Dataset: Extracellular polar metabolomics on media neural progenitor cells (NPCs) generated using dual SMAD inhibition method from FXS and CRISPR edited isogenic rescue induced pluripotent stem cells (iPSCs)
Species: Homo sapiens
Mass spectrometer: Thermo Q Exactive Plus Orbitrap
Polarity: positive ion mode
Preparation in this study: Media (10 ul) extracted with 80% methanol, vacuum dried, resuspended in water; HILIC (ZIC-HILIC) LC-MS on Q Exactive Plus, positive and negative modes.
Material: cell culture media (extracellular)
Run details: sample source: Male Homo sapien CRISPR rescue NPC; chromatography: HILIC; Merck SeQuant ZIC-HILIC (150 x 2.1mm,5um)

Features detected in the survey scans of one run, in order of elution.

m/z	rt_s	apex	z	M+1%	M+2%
225.123	473	1.1e5	-	-	-
154.097	474	5.6e5	-	-	-
166.086	474	4.7e5	-	-	-
82.053	474	4.6e5	-	-	-
256.129	474	3.5e5	-	-	-
136.087	474	3.0e5	-	-	-
158.030	474	2.6e5	-	-	-
141.066	474	2.1e5	-	-	-
152.082	474	1.7e5	-	-	-
155.045	474	1.6e5	-	-	-
190.055	474	1.5e5	-	-	-
174.127	474	1.5e5	-	-	-
322.098	474	1.5e5	-	-	-
236.103	474	1.5e5	-	-	-
381.078	474	1.1e5	-	-	-
200.184	474	1.1e5	-	-	-
179.154	474	8.7e4	-	-	-
148.108	474	7.9e4	-	-	-
101.108	475	5.4e5	-	-	-
148.087	475	4.1e5	-	-	-
89.108	475	4.1e5	-	-	-
156.085	475	4.0e5	-	-	-
178.097	475	3.8e5	-	-	-
201.123	475	3.8e5	-	-	-
110.068	475	2.8e5	-	-	-
264.098	475	2.3e5	-	-	-
218.092	475	2.1e5	-	-	-
105.111	475	1.9e5	-	-	-
166.134	475	1.9e5	-	-	-
282.108	475	1.8e5	-	-	-
196.108	475	1.7e5	-	-	-
254.102	475	1.6e5	-	-	-
247.106	475	1.6e5	-	-	-
124.041	475	1.6e5	-	-	-
110.077	475	1.5e5	-	-	-
184.108	475	1.4e5	-	-	-
215.139	475	1.3e5	-	-	-
208.108	475	1.2e5	-	-	-
82.014	475	1.2e5	-	-	-
236.091	475	1.1e5	-	-	-
274.139	477	4.9e5	-	-	-
189.113	477	2.8e5	-	-	-
133.074	477	2.7e5	-	-	-
158.040	477	1.6e5	-	-	-
239.160	477	1.5e5	-	-	-
142.105	477	1.3e5	-	-	-
158.117	477	1.3e5	-	-	-
192.076	477	1.1e5	-	-	-
206.129	477	1.1e5	-	-	-
294.202	478	3.0e5	-	-	-
170.033	478	2.4e5	-	-	-
136.048	478	1.7e5	-	-	-
166.051	478	1.6e5	-	-	-
308.091	478	1.4e5	-	-	-
211.029	478	1.4e5	-	-	-
228.134	478	1.3e5	-	-	-
140.002	480	3.7e5	-	-	-
435.057	480	3.6e5	-	-	-
282.086	480	3.1e5	-	-	-
105.122	480	2.6e5	-	-	-
305.588	480	2.4e5	-	-	-
296.020	480	2.4e5	-	-	-
296.065	480	2.3e5	-	-	-
239.016	480	2.3e5	-	-	-
244.079	480	1.9e5	-	-	-
469.078	480	1.7e5	-	-	-
437.054	480	1.4e5	-	-	-
386.146	480	1.4e5	-	-	-
94.045	480	1.3e5	-	-	-
253.023	480	1.1e5	-	-	-
234.096	480	1.1e5	-	-	-
151.039	481	4.9e5	-	-	-
124.024	481	3.5e5	-	-	-
239.032	481	3.1e5	-	-	-
390.105	481	3.0e5	-	-	-
280.043	481	3.0e5	-	-	-
207.567	481	2.4e5	-	-	-
255.155	481	2.3e5	-	-	-
167.048	481	2.3e5	-	-	-
145.050	481	2.2e5	-	-	-
91.055	481	1.8e5	-	-	-
419.079	481	1.7e5	-	-	-
171.552	481	1.6e5	-	-	-
212.568	481	1.5e5	-	-	-
297.599	481	1.4e5	-	-	-
211.552	481	1.3e5	-	-	-
222.181	481	1.2e5	-	-	-
126.091	481	9.2e4	-	-	-
184.045	483	4.7e5	-	-	-
280.092	483	4.5e5	-	-	-
181.028	483	3.4e5	-	-	-
143.019	483	3.3e5	-	-	-
215.556	483	2.5e5	-	-	-
192.055	483	2.2e5	-	-	-
127.039	483	2.2e5	-	-	-
209.033	483	2.2e5	-	-	-
209.149	483	1.3e5	-	-	-
222.123	483	1.2e5	-	-	-
183.047	484	4.6e5	-	-	-
198.097	484	3.8e5	-	-	-
